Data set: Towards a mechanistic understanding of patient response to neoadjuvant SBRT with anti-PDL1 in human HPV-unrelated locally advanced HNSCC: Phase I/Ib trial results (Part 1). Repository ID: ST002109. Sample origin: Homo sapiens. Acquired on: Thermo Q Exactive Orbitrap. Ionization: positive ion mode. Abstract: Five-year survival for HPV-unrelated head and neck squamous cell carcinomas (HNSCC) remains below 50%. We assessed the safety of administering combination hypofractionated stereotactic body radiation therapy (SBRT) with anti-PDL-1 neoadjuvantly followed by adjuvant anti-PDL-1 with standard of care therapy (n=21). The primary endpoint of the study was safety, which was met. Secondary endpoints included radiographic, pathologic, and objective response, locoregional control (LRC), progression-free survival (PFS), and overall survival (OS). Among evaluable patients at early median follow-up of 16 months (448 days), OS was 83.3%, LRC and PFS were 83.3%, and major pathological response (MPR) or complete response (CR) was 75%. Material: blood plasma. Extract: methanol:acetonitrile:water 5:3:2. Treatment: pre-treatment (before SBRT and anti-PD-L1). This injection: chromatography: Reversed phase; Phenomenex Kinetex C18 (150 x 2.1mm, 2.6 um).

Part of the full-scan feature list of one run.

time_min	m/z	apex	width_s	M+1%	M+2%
0.06	133.975	2.1e4	2	-	-
0.06	129.055	1.2e5	2	-	-
0.06	191.956	2.2e4	5	-	-
0.06	188.099	1.8e4	3	-	-
0.08	331.284	2.2e4	6	-	-
0.08	163.940	1.7e4	4	-	-
0.08	71.050	2.2e4	7	-	-
0.08	182.057	1.7e4	3	-	-
0.12	188.128	2.2e4	6	-	-
0.12	129.055	1.1e5	4	-	-
0.12	198.001	2.7e4	6	-	-
0.12	115.029	2.5e4	7	-	-
0.12	139.963	2.5e4	7	-	-
0.12	159.065	2.3e4	8	-	-
0.12	411.093	2.1e4	4	-	-
0.12	130.159	2.0e4	3	-	-
0.12	172.169	1.9e4	2	-	-
0.12	141.102	1.8e4	7	-	-
0.14	111.522	1.8e4	2	-	-
0.15	113.096	1.8e4	2	-	-
0.16	129.055	1.1e5	2	-	-
0.16	120.066	2.3e4	7	-	-
0.16	153.055	2.3e4	3	-	-
0.16	191.956	2.3e4	4	-	-
0.16	163.112	1.9e4	7	-	-
0.17	168.102	2.3e4	16	-	-
0.17	182.058	2.3e4	2	-	-
0.17	116.972	2.2e4	19	-	-
0.19	180.102	2.6e4	21	-	-
0.19	72.938	1.9e4	7	-	-
0.20	171.076	2.5e4	7	-	-
0.20	241.179	2.1e4	8	-	-
0.20	76.077	2.1e4	5	-	-
0.20	73.029	1.8e4	4	-	-
0.20	196.097	1.8e4	2	-	-
0.21	137.071	2.7e4	26	-	-
0.21	179.106	2.4e4	13	-	-
0.21	225.185	2.3e4	21	-	-
0.21	130.017	2.3e4	12	-	-
0.21	172.170	2.0e4	5	-	-
0.22	129.055	1.1e5	3	-	-
0.22	118.034	2.3e4	11	-	-
0.23	121.040	2.7e4	10	-	-
0.23	133.975	2.1e4	12	-	-
0.23	658.224	2.8e4	7	-	-
0.23	184.961	2.8e4	23	-	-
0.23	217.105	2.7e4	4	-	-
0.23	90.508	2.7e4	10	-	-
0.23	207.985	2.5e4	5	-	-
0.23	118.035	2.5e4	5	-	-
0.23	447.099	2.4e4	3	-	-
0.23	539.146	2.1e4	14	-	-
0.23	331.284	2.1e4	4	-	-
0.23	182.058	2.1e4	19	-	-
0.23	300.289	1.8e4	5	-	-
0.24	188.100	1.9e4	4	-	-
0.26	80.026	1.8e4	6	-	-
0.26	359.028	2.5e4	8	-	-
0.26	116.966	2.4e4	20	-	-
0.26	335.118	2.4e4	5	-	-
0.26	221.117	2.0e4	8	-	-
0.26	146.030	1.8e4	6	-	-
0.26	171.076	1.8e4	2	-	-
0.27	102.536	1.1e5	4	-	-
0.27	139.963	2.0e4	5	-	-
0.27	193.122	1.9e4	12	-	-
0.28	485.112	1.8e4	9	-	-
0.30	141.979	1.8e4	4	-	-
0.30	129.055	1.1e5	3	-	-
0.30	109.522	2.5e4	8	-	-
0.30	129.091	2.3e4	11	-	-
0.30	200.991	2.2e4	10	-	-
0.30	159.006	2.1e4	6	-	-
0.30	76.076	2.1e4	6	-	-
0.30	613.162	2.1e4	2	-	-
0.30	172.169	2.0e4	4	-	-
0.31	119.086	1.8e4	4	-	-
0.31	141.102	1.8e4	5	-	-
0.32	77.999	2.1e4	8	-	-
0.32	130.017	2.1e4	3	-	-
0.32	100.012	1.9e4	3	-	-
0.32	357.066	2.2e4	12	-	-
0.32	118.065	2.2e4	5	-	-
0.35	658.224	2.5e4	4	-	-
0.35	150.055	2.4e4	3	-	-
0.35	129.139	2.3e4	4	-	-
0.35	120.066	2.3e4	19	-	-
0.35	171.076	2.2e4	4	-	-
0.35	188.100	2.2e4	4	-	-
0.35	153.055	2.0e4	8	-	-
0.35	125.023	1.9e4	4	-	-
0.35	127.058	1.6e4	3	-	-
0.38	115.095	1.9e4	5	-	-
0.39	153.998	2.2e4	8	-	-
0.39	133.101	2.1e4	13	-	-
0.39	130.159	2.0e4	8	-	-
0.39	133.975	1.9e4	2	-	-
0.39	159.102	1.9e4	4	-	-
0.39	337.074	1.8e4	5	-	-
0.40	163.112	2.0e4	14	-	-
